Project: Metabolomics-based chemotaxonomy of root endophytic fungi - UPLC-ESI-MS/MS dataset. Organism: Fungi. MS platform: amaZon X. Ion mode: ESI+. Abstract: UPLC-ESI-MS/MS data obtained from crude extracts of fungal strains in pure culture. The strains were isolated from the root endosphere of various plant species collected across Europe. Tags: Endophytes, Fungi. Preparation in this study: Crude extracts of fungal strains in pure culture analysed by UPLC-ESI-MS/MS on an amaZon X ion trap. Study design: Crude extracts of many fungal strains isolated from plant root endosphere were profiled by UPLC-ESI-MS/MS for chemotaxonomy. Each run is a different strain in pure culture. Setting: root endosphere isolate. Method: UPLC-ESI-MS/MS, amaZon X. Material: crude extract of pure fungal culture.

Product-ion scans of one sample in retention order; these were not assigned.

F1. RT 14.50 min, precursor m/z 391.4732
#ProductMz,norm. int.
113.078,7
121.032,3
149.016,100
150.080,7
166.992,22
259.730,3
260.170,4
261.007,4
265.150,2
268.107,9
279.044,38

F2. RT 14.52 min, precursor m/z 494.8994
#ProductMz,norm. int.
179.078,3
237.061,3
242.277,17
255.119,7
268.207,6
270.331,100
271.305,20
283.124,7
327.334,3
350.304,4
353.038,3
381.259,5
394.170,3
401.961,3
421.281,5
434.428,3
438.271,4
447.382,3
448.276,4
451.358,10
453.194,3
455.246,3
460.345,3
461.111,3
475.252,13
476.390,12
477.294,15
478.275,10

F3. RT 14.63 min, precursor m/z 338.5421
#ProductMz,norm. int.
109.093,4
121.101,7
123.164,7
125.086,4
134.108,6
135.124,10
137.113,7
149.060,6
163.150,4
177.117,4
181.159,7
205.177,6
219.133,4
223.083,7
226.175,7
237.207,4
240.267,5
247.113,6
254.167,4
256.224,9
266.175,4
267.194,5
268.295,4
282.301,5
283.158,5
296.325,7
303.285,100
321.321,67

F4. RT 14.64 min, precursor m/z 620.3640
#ProductMz,norm. int.
295.251,39
305.266,19
309.325,39
310.251,22
322.222,18
337.297,44
406.834,23
411.248,17
437.191,27
447.260,22
448.321,25
461.253,47
463.275,20
478.359,20
489.296,23
543.378,20
549.417,20
559.301,19
559.602,18
560.495,38
561.337,18
562.511,30
577.282,22
585.333,26
600.438,51
601.329,77
603.419,100
618.499,46

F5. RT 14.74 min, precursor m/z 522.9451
#ProductMz,norm. int.
268.137,3
270.286,100
271.288,22
296.272,4
298.280,95
298.859,2
299.331,29
424.488,2
433.459,2
445.178,3
480.397,3

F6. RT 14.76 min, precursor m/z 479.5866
#ProductMz,norm. int.
137.991,6
197.056,100
205.240,7
239.035,7
241.116,7
311.153,6
313.209,11
349.208,10
353.172,34
354.144,19
355.167,8
357.930,13
367.241,9
379.315,6
408.335,7
412.678,8
427.377,9
432.184,7
449.390,11
450.428,6
451.215,8
460.462,17
461.377,12
462.180,6
462.398,8
463.215,14
473.929,8
477.486,6

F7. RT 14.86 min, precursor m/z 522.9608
#ProductMz,norm. int.
184.041,3
242.061,3
264.225,5
265.232,4
270.278,93
270.875,3
271.208,12
298.293,100
299.363,12
324.220,3
329.067,3
356.209,4
365.050,4
433.250,4
462.348,6
463.147,4
477.339,6
491.100,3
491.430,4
493.067,3
503.284,4
504.362,7
505.151,11
505.407,12
505.962,4
506.384,5
507.378,6
521.373,4

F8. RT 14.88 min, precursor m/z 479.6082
#ProductMz,norm. int.
161.006,17
192.040,16
194.099,13
197.069,100
239.160,14
254.131,12
274.116,10
295.960,12
319.223,16
324.059,13
349.212,13
355.107,10
377.334,11
400.277,11
405.255,23
433.296,12
434.363,17
436.353,10
437.175,32
445.276,11
447.296,18
451.363,12
460.412,16
461.309,25
462.268,35
463.199,25
463.422,14
466.293,13

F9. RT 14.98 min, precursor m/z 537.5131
#ProductMz,norm. int.
197.074,20
213.111,10
255.107,100
256.165,10
491.374,13

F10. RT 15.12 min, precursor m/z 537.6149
#ProductMz,norm. int.
197.063,19
213.092,9
255.110,100
256.147,15
433.288,3
479.321,2
518.189,2

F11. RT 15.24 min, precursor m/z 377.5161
#ProductMz,norm. int.
119.085,5
128.012,6
129.087,10
131.040,6
142.059,10
143.042,4
155.054,5
157.054,62
159.110,100
160.112,13
171.097,100
172.043,15
173.109,4
183.139,11
185.101,11
194.982,5
197.126,36
198.107,10
199.010,5
209.137,7
211.068,8
223.116,6
237.180,8
251.120,18
253.124,32
254.087,8
293.191,16
348.115,4

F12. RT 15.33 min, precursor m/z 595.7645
#ProductMz,norm. int.
213.066,3
255.137,30
256.125,5
271.098,19
272.131,2
313.150,100
314.131,12
315.197,2

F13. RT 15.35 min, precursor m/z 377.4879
#ProductMz,norm. int.
157.088,21
159.120,21
171.114,25
183.140,13
185.128,17
195.122,12
197.122,13
199.109,11
209.079,22
211.082,15
213.181,12
223.093,21
237.141,11
249.136,50
250.156,20
251.158,100
252.132,15
253.149,31
269.206,10
277.174,14
279.181,11
283.227,14
291.174,11
293.199,89
294.173,14
297.221,10
307.175,35
321.232,14

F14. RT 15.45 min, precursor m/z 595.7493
#ProductMz,norm. int.
213.070,4
255.124,36
256.127,5
271.103,20
272.069,3
313.157,100
314.143,16

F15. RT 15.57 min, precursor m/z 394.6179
#ProductMz,norm. int.
134.073,100
135.103,8
173.068,2
211.118,2
267.062,3
268.193,6
269.142,4
282.064,10
308.256,5
322.210,23
323.225,44
324.217,7
324.354,2
325.219,3

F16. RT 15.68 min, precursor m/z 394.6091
#ProductMz,norm. int.
134.111,100
135.058,7
199.108,2
210.020,2
251.083,5
252.030,2
267.128,6
268.101,19
269.095,5
282.173,11
283.200,3
308.196,3
322.236,32
323.226,39
324.293,6
336.250,9
337.237,3

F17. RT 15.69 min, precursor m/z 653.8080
#ProductMz,norm. int.
271.146,12
313.192,40
314.173,7
329.147,21
330.156,3
371.229,100
372.210,21

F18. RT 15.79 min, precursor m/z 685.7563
#ProductMz,norm. int.
354.777,21
371.125,43
371.303,23
372.189,56
387.178,18
393.178,25
429.185,100
430.057,28
431.145,57
434.272,22
467.397,33
502.428,16
513.313,38
515.331,29
517.429,58
518.147,22
527.178,39
562.178,20
612.370,19
617.709,25
640.164,52
640.302,32
641.390,15
653.803,21
674.428,30
676.149,18
677.250,28
683.357,25

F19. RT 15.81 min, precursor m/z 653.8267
#ProductMz,norm. int.
271.107,8
313.148,34
314.222,6
317.183,5
329.151,25
330.156,3
371.197,100
372.206,21
373.203,3

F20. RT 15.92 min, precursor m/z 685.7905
#ProductMz,norm. int.
312.938,3
329.124,16
371.199,45
372.169,6
387.210,21
388.178,5
429.265,100
430.229,30
431.159,4
513.317,2
617.424,3
667.386,3

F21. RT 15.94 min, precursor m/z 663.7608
#ProductMz,norm. int.
297.239,7
336.156,7
406.111,2
489.297,2
490.397,7
495.263,18
496.226,11
497.184,3
504.403,2
549.316,13
550.328,4
551.304,75
552.282,32
553.243,2
607.310,100
608.319,24
609.264,5
617.244,4
618.353,3
632.330,4

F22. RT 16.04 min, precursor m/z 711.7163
#ProductMz,norm. int.
313.142,3
329.168,14
371.241,40
372.246,7
387.208,17
388.132,4
429.259,100
430.234,16
431.353,2
664.284,3

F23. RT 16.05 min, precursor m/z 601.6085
#ProductMz,norm. int.
207.210,4
235.207,3
269.241,3
317.113,4
319.264,3
349.168,100
350.159,18
352.365,2
357.178,2
361.114,3
382.022,3
429.307,3
459.332,24
471.319,3
545.508,3
546.303,2
546.604,3
555.085,4
560.375,3
572.209,3
577.959,3
582.429,7
583.240,3
585.356,3
599.491,3

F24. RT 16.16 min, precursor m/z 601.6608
#ProductMz,norm. int.
269.153,4
287.173,4
315.025,4
319.073,5
331.056,6
344.158,6
349.153,100
350.158,13
364.116,5
412.336,3
459.277,10
506.686,4
529.357,7
543.388,6
544.315,4
545.393,7
547.242,5
549.260,5
555.303,4
556.256,4
557.423,5
567.506,8
577.178,3
582.482,6
584.383,7
585.365,4
591.300,6
599.453,14

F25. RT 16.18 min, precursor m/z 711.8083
#ProductMz,norm. int.
313.183,3
329.167,10
330.119,2
371.176,36
372.256,4
387.198,22
388.215,5
429.249,100
430.237,14
431.222,3

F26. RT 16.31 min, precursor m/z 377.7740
#ProductMz,norm. int.
154.985,7
157.077,24
159.151,24
171.129,24
183.036,12
185.099,15
195.027,10
197.074,16
198.979,8
209.077,14
210.079,7
213.073,10
223.083,10
227.049,13
237.114,9
249.155,8
250.099,18
251.157,27
252.151,14
253.129,25
265.190,8
283.192,11
291.117,7
293.128,100
294.255,19
295.096,9
297.194,15
307.142,23

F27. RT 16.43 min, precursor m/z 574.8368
#ProductMz,norm. int.
237.077,2
253.117,8
295.130,8
325.285,7
393.167,4
514.489,100
515.510,37
516.470,8
529.246,2
535.362,30
541.277,3
556.349,4
558.363,3
559.195,3

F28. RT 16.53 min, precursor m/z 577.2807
#ProductMz,norm. int.
191.057,4
237.079,13
253.083,14
267.203,5
280.275,5
295.151,69
296.124,7
324.224,4
325.345,4
326.275,5
393.109,9
405.256,8
447.286,6
463.380,3
465.297,3
490.710,4
515.535,13
529.545,3
530.879,4
531.424,4
535.366,100
536.324,27
537.443,9
557.431,6
558.304,3
559.358,13
560.416,6
575.329,74

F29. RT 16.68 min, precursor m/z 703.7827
#ProductMz,norm. int.
242.976,3
263.130,11
285.038,12
306.274,2
391.057,3
419.119,47
420.135,6
420.307,2
421.194,3
557.210,3
569.358,100
570.356,19
571.330,3
635.418,3
645.355,3
651.334,2
656.937,3
659.491,6
683.391,7
684.454,3
684.959,4
685.469,3
686.058,3
698.928,5
699.467,4
699.965,3
700.737,3
701.311,3

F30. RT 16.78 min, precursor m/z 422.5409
#ProductMz,norm. int.
133.031,2
134.096,52
135.101,7
148.120,12
162.068,2
190.094,3
195.076,9
196.058,3
224.044,3
239.135,3
252.134,2
294.177,2
296.137,10
322.340,10
323.133,2
336.252,100
337.242,55
338.208,7
350.235,12
351.245,6
352.330,4
364.284,5
377.234,3
